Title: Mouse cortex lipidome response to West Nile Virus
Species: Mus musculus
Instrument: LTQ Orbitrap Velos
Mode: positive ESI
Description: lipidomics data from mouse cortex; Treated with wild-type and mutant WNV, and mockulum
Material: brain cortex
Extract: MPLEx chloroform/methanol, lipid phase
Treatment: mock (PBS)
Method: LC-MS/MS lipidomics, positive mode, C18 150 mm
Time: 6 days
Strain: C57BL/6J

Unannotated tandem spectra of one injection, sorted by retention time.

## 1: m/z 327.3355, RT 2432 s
<peaks>
{250.9264, 100}
{281.2847, 28}
{309.1613, 18}
{285.0921, 8}
{174.9813, 6}
{271.2293, 5}
{251.9628, 5}
{199.1853, 4}
{267.2508, 4}
{237.1121, 3}
{177.0599, 3}
{239.2026, 3}
{268.2660, 3}
{225.2206, 3}
{213.1153, 2}
{111.1106, 2}
{245.1866, 2}
{253.1019, 2}
{178.1828, 2}
{195.0445, 2}
{123.1046, 2}
{193.0904, 1}
{187.1213, 1}
{242.0508, 1}
{208.9970, 1}
{182.9890, 1}
{89.0909, 1}
</peaks>

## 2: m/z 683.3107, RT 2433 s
<peaks>
{666.3279, 100}
{665.5648, 41}
{638.2530, 30}
{585.4183, 21}
{674.0963, 11}
{344.9965, 10}
{671.5067, 10}
{623.3640, 8}
{619.6021, 8}
{598.4150, 8}
{477.3096, 8}
{625.4266, 7}
{307.1744, 7}
{264.3023, 7}
{400.3798, 7}
{521.5802, 7}
{587.2955, 6}
{639.5480, 6}
{595.5349, 6}
{597.7283, 5}
{666.9288, 5}
{503.3575, 4}
{512.5505, 4}
{444.5255, 4}
{489.0593, 4}
{535.1965, 4}
{520.5705, 4}
{563.6571, 4}
{329.3640, 4}
{313.0780, 3}
{353.1782, 3}
{425.4128, 3}
{600.6992, 3}
{627.4453, 3}
{357.7186, 3}
{641.4388, 3}
</peaks>

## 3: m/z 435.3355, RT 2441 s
<peaks>
{98.9840, 100}
{171.1486, 43}
{154.1222, 42}
{210.9495, 20}
{208.9524, 7}
{212.9463, 6}
{109.1009, 3}
{100.9882, 2}
{418.3678, 2}
{322.9144, 2}
{149.0228, 2}
{197.1634, 1}
{180.1393, 1}
{320.9169, 1}
{128.9545, 1}
{417.3809, 1}
{136.9992, 1}
</peaks>

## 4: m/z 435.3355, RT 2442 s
<peaks>
{322.8826, 100}
{324.9018, 34}
{320.9041, 26}
{171.1195, 19}
{417.2993, 18}
{418.4255, 14}
{290.1017, 13}
{127.1649, 12}
{154.1291, 11}
{291.2107, 11}
{128.0850, 10}
{277.1679, 10}
{210.9810, 9}
{276.1752, 7}
{142.1475, 7}
{213.0374, 6}
{390.4519, 5}
{295.1951, 5}
{323.8016, 4}
{294.1687, 4}
{86.0690, 4}
{309.2265, 4}
{321.9706, 4}
{99.0569, 3}
{375.3774, 3}
{275.0868, 3}
{377.2244, 3}
{129.0374, 3}
{197.1665, 2}
{350.2260, 2}
{396.9765, 2}
{208.9105, 2}
{351.0229, 2}
{325.9510, 2}
{289.0368, 2}
{151.0728, 2}
</peaks>

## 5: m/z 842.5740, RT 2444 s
<peaks>
{670.5975, 100}
{825.7688, 38}
{702.5803, 36}
{757.7561, 26}
{657.6266, 24}
{744.6892, 24}
{755.7115, 18}
{716.4775, 14}
{806.4246, 12}
{662.5941, 12}
{650.9333, 11}
{824.5966, 11}
{487.6637, 10}
{728.4147, 9}
{621.5086, 9}
{798.3741, 8}
{509.0171, 8}
{545.6042, 8}
{783.5820, 8}
{799.8613, 7}
{701.9506, 7}
{337.0973, 7}
{489.3536, 7}
{784.6788, 7}
{547.4146, 7}
{833.2749, 7}
{782.7666, 6}
{524.4902, 6}
{766.1111, 6}
{779.9509, 6}
{722.6097, 5}
{375.2696, 5}
{540.3097, 5}
{574.2920, 5}
{461.4009, 5}
{530.4245, 4}
</peaks>

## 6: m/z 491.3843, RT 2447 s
<peaks>
{491.3856, 100}
{473.4147, 84}
{446.3357, 47}
{403.2536, 14}
{431.3038, 11}
{463.4381, 9}
{351.3221, 8}
{433.3887, 8}
{417.2915, 6}
{445.3579, 5}
{419.4615, 5}
{407.1283, 4}
{447.1917, 4}
{250.9247, 4}
{377.2737, 4}
{320.1359, 4}
{379.2816, 4}
{323.1851, 3}
{474.4483, 3}
{428.2074, 3}
{383.2186, 3}
{405.9691, 3}
{281.2632, 3}
{449.2466, 3}
{225.0181, 3}
{333.3874, 3}
{268.8419, 3}
{179.1298, 3}
{255.0325, 2}
{357.2109, 2}
{457.2836, 2}
{430.4172, 2}
{414.8341, 2}
{224.0911, 2}
{179.9983, 2}
{434.1089, 2}
</peaks>

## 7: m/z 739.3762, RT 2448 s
<peaks>
{375.2169, 100}
{720.6945, 45}
{619.2070, 36}
{721.4873, 28}
{654.1626, 26}
{680.4548, 24}
{597.5000, 24}
{641.6187, 19}
{707.4794, 18}
{458.4071, 17}
{724.3853, 17}
{598.6396, 16}
{675.6106, 15}
{637.3215, 14}
{722.6809, 14}
{184.1680, 13}
{314.3017, 13}
{448.3392, 13}
{187.0871, 12}
{554.4244, 12}
{702.5404, 12}
{640.7128, 11}
{425.6990, 11}
{662.8816, 11}
{657.7111, 10}
{650.7140, 10}
{404.8976, 10}
{674.3567, 9}
{706.6292, 9}
{615.6064, 9}
{648.7849, 9}
{386.7775, 8}
{694.3175, 8}
{301.3435, 8}
{464.3008, 8}
{463.3046, 7}
</peaks>

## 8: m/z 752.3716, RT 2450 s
<peaks>
{653.7340, 100}
{708.2449, 45}
{654.6733, 40}
{734.7728, 32}
{610.4932, 28}
{733.6725, 25}
{663.2467, 24}
{688.6298, 22}
{329.3505, 21}
{689.9447, 20}
{667.2648, 19}
{524.2554, 18}
{184.0719, 18}
{457.3901, 17}
{566.5140, 17}
{473.4177, 16}
{735.6825, 15}
{694.2158, 15}
{664.3875, 15}
{447.5213, 15}
{706.6088, 15}
{633.7220, 14}
{474.4656, 14}
{695.4520, 13}
{635.4922, 13}
{692.4863, 12}
{405.4287, 12}
{338.4061, 12}
{640.4327, 12}
{704.0762, 11}
{396.6555, 11}
{521.0372, 11}
{546.5165, 11}
{343.3242, 11}
{618.6630, 10}
{655.3750, 10}
</peaks>

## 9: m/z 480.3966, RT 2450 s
<peaks>
{480.4005, 100}
{174.1483, 22}
{196.1296, 2}
{128.9529, 2}
{156.1369, 1}
{175.1531, 1}
{362.6738, 1}
</peaks>

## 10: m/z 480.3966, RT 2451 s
<peaks>
{435.2858, 100}
{480.3998, 51}
{434.2231, 14}
{462.4864, 4}
{463.2932, 2}
{417.3873, 2}
{174.1256, 1}
{461.7658, 1}
{339.3473, 1}
</peaks>

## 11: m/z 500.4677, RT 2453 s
<peaks>
{255.2310, 100}
{175.0150, 90}
{347.3336, 26}
{109.1013, 22}
{106.0485, 22}
{106.8719, 20}
{123.0793, 19}
{182.9220, 17}
{282.0351, 17}
{319.9232, 15}
</peaks>

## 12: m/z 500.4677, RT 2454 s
<peaks>
{437.3327, 100}
{455.3117, 90}
{482.4696, 14}
{483.3697, 12}
{255.1510, 8}
{437.9801, 5}
{455.9576, 5}
{442.1483, 4}
{315.1310, 4}
{465.5024, 3}
{415.2943, 2}
{428.4081, 2}
{361.9608, 2}
{484.5307, 2}
{383.3320, 2}
{357.2492, 2}
{330.2368, 2}
{457.0043, 2}
{412.2455, 2}
{123.0113, 2}
{468.4178, 2}
{491.8424, 2}
{471.7602, 2}
{397.2964, 2}
{231.1978, 2}
{370.0551, 2}
{271.1533, 2}
{251.2928, 2}
{423.3993, 1}
{269.1406, 1}
{339.4191, 1}
{286.1165, 1}
{359.2239, 1}
{161.0486, 1}
{407.2452, 1}
{410.3744, 1}
</peaks>
